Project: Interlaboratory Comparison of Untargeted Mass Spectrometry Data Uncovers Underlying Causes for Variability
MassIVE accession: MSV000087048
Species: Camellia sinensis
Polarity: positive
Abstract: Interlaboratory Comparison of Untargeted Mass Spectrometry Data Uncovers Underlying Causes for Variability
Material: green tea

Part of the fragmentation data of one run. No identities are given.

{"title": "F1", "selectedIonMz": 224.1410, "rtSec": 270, "mz": [79.0545,91.0552,93.0701,97.9692,101.9496,119.0484,121.0652,141.9606,165.0546,166.0571], "ab": [12,5,31,9,17,4,26,5,100,12]}

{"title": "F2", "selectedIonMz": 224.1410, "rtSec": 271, "mz": [58.0653,79.0544,93.0702,97.9694,101.9511,121.0661,141.9609,142.9753,165.0553,166.0604], "ab": [4,10,30,8,24,30,5,4,100,10]}

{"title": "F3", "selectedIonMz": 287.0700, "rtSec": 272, "mz": [81.0706,123.0433,123.1160,125.0957,139.0381,139.0475,147.0458,151.0332,165.0575,167.0386,168.9151,177.0965,195.1150,198.9770,210.0663,216.0529,249.0407,249.0553,255.1793,259.0809,270.1472,273.1872], "ab": [14,32,15,16,100,26,15,23,16,15,14,15,14,14,19,16,34,36,16,14,16,20]}

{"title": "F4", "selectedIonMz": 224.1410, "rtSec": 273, "mz": [79.0545,93.0706,97.9686,101.9503,119.0502,121.0661,141.9592,142.9789,165.0555,166.0585], "ab": [8,34,12,27,4,33,8,8,100,9]}

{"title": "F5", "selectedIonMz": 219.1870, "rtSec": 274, "mz": [119.0497,136.9317,161.1337,178.1227,203.1436,204.1472], "ab": [7,14,4,8,100,17]}

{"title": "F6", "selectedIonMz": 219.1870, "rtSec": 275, "mz": [119.0495,119.0857,121.1036,134.9574,136.9319,161.1362,163.0398,175.1547,178.1238,203.1427,204.1465], "ab": [11,6,8,6,41,5,7,6,13,100,19]}

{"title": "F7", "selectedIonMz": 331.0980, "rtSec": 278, "mz": [127.0735,139.0407,147.1156,163.0766,172.0213,200.0790,209.0854,218.0630,229.1200,232.8652,241.1125,249.8752,250.8797,263.1555,271.0446,293.0657,313.0386,315.0431,315.0552,315.0992,316.0475,317.0670], "ab": [25,23,32,39,24,23,34,28,24,30,33,61,100,42,25,29,28,30,23,35,30,30]}

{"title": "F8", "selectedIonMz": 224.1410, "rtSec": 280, "mz": [79.0553,93.0707,94.0757,97.9702,101.9505,119.0526,121.0656,141.9358,141.9585,142.9765,165.0545,166.0596,180.1749,208.1674], "ab": [6,37,5,4,22,4,35,4,6,4,100,10,5,5]}

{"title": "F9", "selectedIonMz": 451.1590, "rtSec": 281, "mz": [131.0506,132.0523,147.0444,148.0509,287.0923,303.0868,304.0884], "ab": [67,5,100,6,12,38,7]}

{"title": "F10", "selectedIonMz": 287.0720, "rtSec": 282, "mz": [79.0550,110.1048,123.0455,139.0404,145.1022,147.0074,163.0409,163.0735,177.0900,185.8969,207.0999,210.0895,227.0275,229.1597,239.0056,241.0535,243.1746,247.1220,249.0433,249.0686,273.0794,273.1816], "ab": [17,14,20,100,16,23,26,76,44,16,14,59,13,15,13,16,24,17,32,17,35,23]}

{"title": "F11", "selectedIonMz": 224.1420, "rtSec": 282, "mz": [60.0817,79.0533,93.0701,97.9678,101.9508,121.0646,141.9590,163.0755,165.0550,166.0596], "ab": [4,9,34,9,19,31,5,28,100,12]}

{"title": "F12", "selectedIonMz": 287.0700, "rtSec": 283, "mz": [81.0692,107.0899,123.0435,139.0324,139.0414,145.1034,162.0553,163.0382,163.0746,167.0439,172.0557,177.0892,179.9685,189.8151,210.0860,210.0959,225.0973,225.1114,234.7673,246.1527,249.0509,282.1136], "ab": [10,11,13,8,21,7,8,5,100,7,6,31,9,7,6,9,5,8,7,7,15,11]}

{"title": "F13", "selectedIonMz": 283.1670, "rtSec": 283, "mz": [177.0894,178.0908,207.1003], "ab": [100,12,24]}

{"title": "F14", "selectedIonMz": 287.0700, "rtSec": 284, "mz": [123.0419,126.1033,139.0334,139.0415,145.1036,146.9619,162.0559,163.0437,163.0745,165.0522,167.0374,174.0848,177.0905,201.0874,207.1031,209.0829,210.0919,247.0177,249.0515,250.0462,250.1146,262.0692], "ab": [48,17,24,87,18,20,18,28,100,37,27,20,43,20,29,36,17,21,19,19,18,18]}

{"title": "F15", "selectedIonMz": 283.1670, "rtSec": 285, "mz": [163.0743,177.0889,178.0897,207.0995,253.1423], "ab": [5,100,13,30,4]}

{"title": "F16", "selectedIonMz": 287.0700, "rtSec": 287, "mz": [119.0488,123.0475,139.0382,144.0568,145.1048,147.0438,147.0849,160.9796,162.9422,165.0069,166.9756,174.0949,192.0182,205.0479,211.1556,219.1401,221.1005,221.9802,245.0972,249.0506,249.1676,269.0841], "ab": [21,42,74,32,21,20,22,23,20,21,36,40,28,21,20,22,23,26,20,100,28,20]}

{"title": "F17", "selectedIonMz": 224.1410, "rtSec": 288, "mz": [79.0537,93.0695,97.9691,101.9501,121.0657,137.9638,141.9300,142.9742,165.0549,166.0596], "ab": [11,30,4,19,25,5,5,5,100,10]}

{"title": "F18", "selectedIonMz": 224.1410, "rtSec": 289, "mz": [79.0562,93.0700,101.9506,119.0468,121.0654,142.9794,165.0548,166.0571], "ab": [6,30,17,5,27,6,100,8]}

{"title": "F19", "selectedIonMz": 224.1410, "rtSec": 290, "mz": [79.0541,93.0705,97.9690,101.9502,119.0528,121.0651,142.9765,165.0552,166.0583,182.9616], "ab": [8,24,5,25,6,28,4,100,11,4]}

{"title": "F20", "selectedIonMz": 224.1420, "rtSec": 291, "mz": [58.0661,79.0545,91.0554,93.0697,94.0731,97.9705,101.9503,119.0491,121.0655,137.9624,165.0550,166.0579], "ab": [5,8,5,35,4,7,20,7,37,6,100,18]}

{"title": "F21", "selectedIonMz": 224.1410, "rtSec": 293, "mz": [79.0539,93.0704,97.9682,101.9509,121.0648,137.9657,142.9757,165.0551,166.0573,182.9641], "ab": [8,30,4,22,27,4,5,100,15,5]}

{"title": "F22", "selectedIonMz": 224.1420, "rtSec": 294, "mz": [58.0665,79.0554,93.0703,97.9704,101.9508,121.0653,137.9649,165.0550,166.0576], "ab": [4,5,30,5,24,33,5,100,12]}

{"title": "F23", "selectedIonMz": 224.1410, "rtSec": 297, "mz": [58.0648,79.0550,91.0562,93.0705,97.9699,101.9506,119.0501,121.0657,165.0553,166.0590,182.9591], "ab": [6,12,5,30,6,16,8,33,100,7,4]}

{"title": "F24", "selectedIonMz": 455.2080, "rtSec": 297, "mz": [93.0742,139.0387,147.0439,148.0493,148.0659,151.0274,153.0263,170.1039,171.1052,189.0899,211.0877,267.2208,289.0738,331.1603,350.1243,352.2803,413.1573,413.2674,414.2646,416.6929,437.3542,439.3217], "ab": [8,100,54,12,9,11,7,8,8,8,10,6,7,8,9,12,6,45,9,9,6,7]}

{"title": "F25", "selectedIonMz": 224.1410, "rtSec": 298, "mz": [79.0538,93.0715,94.0722,97.9679,101.9516,119.0500,121.0657,142.9789,165.0549,166.0590], "ab": [6,31,5,7,24,5,32,4,100,12]}

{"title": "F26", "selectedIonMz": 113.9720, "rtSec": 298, "mz": [58.0678,59.0773,72.9382,73.0018,73.0441,77.0379,91.9997,99.0131], "ab": [30,100,34,34,16,35,52,34]}

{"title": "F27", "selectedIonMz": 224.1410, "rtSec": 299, "mz": [79.0563,93.0709,101.9500,121.0655,137.9645,141.9357,165.0559,166.0594], "ab": [5,31,14,29,4,4,100,9]}

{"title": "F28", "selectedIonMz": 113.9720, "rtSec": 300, "mz": [58.0654,59.0752,65.0367,67.9231,71.0304,73.9361,75.0250,77.0383,80.0590,89.0358,91.9958], "ab": [37,11,17,13,29,30,56,100,34,13,13]}

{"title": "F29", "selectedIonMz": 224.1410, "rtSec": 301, "mz": [79.0548,91.0533,93.0701,97.9706,101.9511,119.0496,121.0650,165.0552,166.0599], "ab": [6,4,39,6,21,5,30,100,11]}

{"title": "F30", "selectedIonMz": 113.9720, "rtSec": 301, "mz": [58.0639,59.0723,67.0433,72.9327,72.9419,74.0975,77.0404,85.0297,97.0455,107.9409], "ab": [39,85,100,34,21,32,85,20,20,31]}

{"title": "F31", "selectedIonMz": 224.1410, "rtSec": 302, "mz": [79.0550,93.0702,101.9503,119.0468,121.0644,137.9648,165.0543,166.0582], "ab": [9,37,25,5,38,6,100,7]}

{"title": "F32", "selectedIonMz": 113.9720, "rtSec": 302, "mz": [57.9596,58.0652,59.0755,71.9379,72.9891,77.0405,91.0600,94.8880,97.0417,105.0481], "ab": [19,13,44,36,12,100,13,8,17,12]}

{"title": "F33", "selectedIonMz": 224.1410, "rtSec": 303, "mz": [79.0546,93.0702,101.9499,119.0475,121.0654,165.0553,166.0592], "ab": [7,30,17,6,28,100,9]}

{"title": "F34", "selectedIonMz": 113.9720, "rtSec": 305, "mz": [51.0205,58.0661,59.0601,62.9280,77.0414,78.1003,83.0142,91.0036,91.9977,96.0808,98.0613,105.9542], "ab": [17,60,17,10,100,9,8,14,13,10,11,14]}

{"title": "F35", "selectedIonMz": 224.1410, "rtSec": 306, "mz": [58.0646,60.0772,79.0537,93.0705,97.9693,101.9509,119.0500,121.0648,165.0550,166.0587], "ab": [6,5,7,29,4,18,10,24,100,11]}

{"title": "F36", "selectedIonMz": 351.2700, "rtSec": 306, "mz": [91.0551,93.0696,103.0779,107.0854,121.1025,133.0995,135.1080,135.1182,145.1015,147.1209,149.1297,161.1335,171.1200,173.1352,185.0189,185.1251,213.1603,231.2104,241.1936,259.2043,260.2119,261.2168], "ab": [6,7,6,6,11,12,6,14,9,34,11,21,8,6,6,5,5,5,18,100,26,6]}

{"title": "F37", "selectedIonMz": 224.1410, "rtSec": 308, "mz": [58.0665,79.0540,93.0702,97.9689,101.9498,119.0474,121.0661,122.0680,165.0552,166.0576], "ab": [4,9,35,7,18,5,29,5,100,15]}

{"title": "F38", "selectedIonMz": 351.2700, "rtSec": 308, "mz": [93.0712,103.0751,107.0867,109.1022,119.0897,133.1020,135.1174,135.1264,147.1167,149.1329,161.1272,171.1160,173.1340,175.1508,185.1318,231.2105,232.2132,241.1931,259.2056,260.2092,261.2199,277.2125], "ab": [8,7,7,6,6,16,15,7,28,12,10,10,12,17,9,9,6,19,100,13,6,7]}

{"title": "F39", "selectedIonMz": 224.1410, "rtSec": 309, "mz": [79.0536,93.0704,94.0743,97.9710,101.9511,121.0654,122.0679,142.9757,165.0556,166.0582], "ab": [6,30,4,5,21,29,5,5,100,11]}

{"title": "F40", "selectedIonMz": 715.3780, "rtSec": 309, "mz": [123.0425,179.1418,184.0828,191.1729,234.1153,308.1111,316.1049,371.1084,379.1960,407.3424,467.1408,516.1641,523.0191,531.2516,533.7246,534.7528,537.4635,553.2313,559.1807,606.2415,698.3746,701.3896], "ab": [100,67,99,82,52,53,57,79,100,70,72,79,53,59,54,60,97,59,68,63,66,69]}

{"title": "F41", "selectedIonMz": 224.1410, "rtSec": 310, "mz": [79.0539,91.0573,93.0707,97.9698,101.9507,119.0509,121.0663,165.0553,166.0573], "ab": [7,4,29,5,18,8,22,100,10]}

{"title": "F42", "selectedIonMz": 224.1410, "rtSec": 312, "mz": [60.0804,79.0552,93.0701,97.9710,101.9511,121.0653,138.9713,165.0550,166.0578,169.1207,182.1274,186.1291,187.1310], "ab": [4,13,47,5,21,37,4,100,8,6,7,8,82]}

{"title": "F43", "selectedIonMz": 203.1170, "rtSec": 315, "mz": [72.9357,98.9609,98.9695,115.9619,119.0485,121.0436,122.9653,124.9628,139.0539,145.1023,147.0788,147.1207,148.0883,163.1092,164.8990,165.1355,170.0789,172.0647,177.1243,185.1008,194.0755,203.1199], "ab": [19,14,17,18,17,21,23,25,15,36,18,24,14,25,21,18,15,14,18,18,16,100]}

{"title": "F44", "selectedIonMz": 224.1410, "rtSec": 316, "mz": [79.0539,93.0706,101.9503,119.0515,121.0649,165.0551,166.0584], "ab": [7,28,17,5,31,100,14]}

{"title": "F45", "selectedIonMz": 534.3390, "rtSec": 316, "mz": [104.1075,184.0733,498.2951,499.2982,516.3086,517.3119,518.3114], "ab": [22,35,12,5,100,30,5]}

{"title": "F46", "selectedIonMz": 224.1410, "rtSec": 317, "mz": [58.0627,79.0554,93.0700,97.9683,101.9496,119.0488,121.0662,138.9727,165.0553,166.0587], "ab": [4,9,32,5,22,6,33,5,100,14]}

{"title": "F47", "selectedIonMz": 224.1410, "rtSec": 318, "mz": [79.0538,91.0550,93.0705,101.9506,119.0494,121.0648,137.9644,165.0551,166.0604,182.9624], "ab": [9,4,31,23,5,30,6,100,10,4]}

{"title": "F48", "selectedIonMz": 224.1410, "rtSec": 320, "mz": [79.0546,93.0700,101.9501,119.0493,121.0655,165.0555,166.0575], "ab": [9,28,21,5,24,100,10]}

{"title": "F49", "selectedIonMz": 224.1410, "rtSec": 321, "mz": [79.0542,93.0697,97.9693,101.9509,121.0654,142.9774,165.0555,166.0585], "ab": [8,28,5,24,23,4,100,15]}

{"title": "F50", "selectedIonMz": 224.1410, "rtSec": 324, "mz": [79.0551,91.0542,93.0698,97.9690,101.9500,119.0504,121.0657,141.9594,165.0549,166.0586,183.0355,207.0325,208.0320,209.0326], "ab": [6,5,42,6,21,5,32,4,100,14,4,23,9,5]}

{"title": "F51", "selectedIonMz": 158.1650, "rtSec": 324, "mz": [67.9947,74.9369,76.9338,84.0810,85.0228,91.0550,96.9594,100.9576,102.0929,103.0932,107.0009,116.0051,116.0681,117.9348,117.9601,131.1332,132.0545,132.0915,138.0335,141.0089,141.0773,144.0970], "ab": [8,9,14,7,10,7,7,7,100,8,7,9,8,7,56,7,9,7,8,8,13,6]}

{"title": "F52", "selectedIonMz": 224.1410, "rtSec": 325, "mz": [79.0528,93.0704,101.9495,119.0491,121.0652,165.0553,166.0576,207.0325], "ab": [7,29,22,6,26,100,10,8]}

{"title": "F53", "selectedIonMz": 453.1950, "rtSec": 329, "mz": [111.0435,149.0226,155.0710,156.0790,193.0499,237.0763,238.0776,281.1013,347.1163,365.1228,409.1503,410.1529], "ab": [5,5,100,6,41,55,8,20,6,15,76,18]}

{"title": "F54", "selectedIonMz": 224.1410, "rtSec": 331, "mz": [79.0539,83.0850,93.0705,100.1124,101.9498,121.0658,143.1188,165.0553,166.0587], "ab": [9,7,36,36,23,30,10,100,9]}

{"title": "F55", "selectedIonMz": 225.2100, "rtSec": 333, "mz": [83.0855,93.0706,100.1125,101.1157,101.9498,143.1187,165.0549], "ab": [12,4,100,10,4,34,14]}

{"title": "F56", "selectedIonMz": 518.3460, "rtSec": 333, "mz": [104.1065,184.0742,185.0779,335.2591,500.3140,501.3176], "ab": [46,100,10,7,14,6]}

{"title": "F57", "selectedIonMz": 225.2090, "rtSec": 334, "mz": [83.0850,93.0692,100.1127,101.1156,101.9499,121.0662,143.1192,165.0554,166.0577], "ab": [10,21,100,4,16,15,32,51,6]}

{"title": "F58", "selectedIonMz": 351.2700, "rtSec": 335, "mz": [105.0700,107.0863,119.0838,121.1027,131.0893,133.1018,135.1180,145.1017,147.1173,149.1321,159.1187,161.1331,163.1490,171.1174,173.1325,175.1489,185.1323,231.2101,241.1952,242.1980,259.2050,260.2078], "ab": [4,9,9,9,6,14,14,8,22,12,11,18,5,7,8,10,6,8,23,5,100,20]}

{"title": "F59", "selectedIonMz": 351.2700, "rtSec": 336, "mz": [91.0530,105.0696,119.0861,121.1000,133.1011,133.1093,135.1164,145.1037,147.1185,149.1313,159.1175,161.1343,171.1202,173.1319,175.1489,185.1347,220.1807,231.2110,241.1932,259.2061,260.2079,333.2398], "ab": [7,7,11,19,11,11,27,12,21,22,15,19,7,9,20,14,8,10,24,100,37,7]}

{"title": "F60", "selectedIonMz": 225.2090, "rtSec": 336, "mz": [60.0815,79.0540,83.0841,93.0710,94.0717,99.9697,100.1127,101.1140,101.9508,119.0512,121.0650,122.0689,142.9775,143.1186,165.0548,166.0580], "ab": [5,13,9,36,4,5,91,7,45,5,37,8,10,22,100,15]}

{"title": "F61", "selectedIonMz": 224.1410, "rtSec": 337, "mz": [79.0546,93.0705,100.1127,101.9504,121.0664,137.9675,143.1180,165.0554,166.0571], "ab": [5,30,34,15,27,4,12,100,13]}

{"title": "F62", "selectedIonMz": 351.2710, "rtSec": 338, "mz": [105.0703,119.0859,121.1033,133.1027,135.1180,145.1012,147.1156,147.1235,149.1331,159.1173,161.1335,163.1485,171.1178,173.1333,175.1486,185.1317,231.2096,241.1961,242.1974,259.2063,260.2107,277.2162], "ab": [7,9,10,17,18,8,18,8,13,11,24,7,7,6,15,10,8,28,7,100,19,6]}

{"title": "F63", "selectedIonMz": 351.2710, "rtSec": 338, "mz": [93.0716,95.0860,107.0857,119.0870,121.1016,131.0862,133.1022,135.1175,145.1007,147.1174,149.1334,159.1178,161.1338,171.1172,175.1498,185.1331,199.1488,231.2101,241.1954,242.2006,259.2055,260.2091], "ab": [5,6,7,8,9,4,15,15,7,24,13,8,18,8,11,7,5,9,31,6,100,16]}
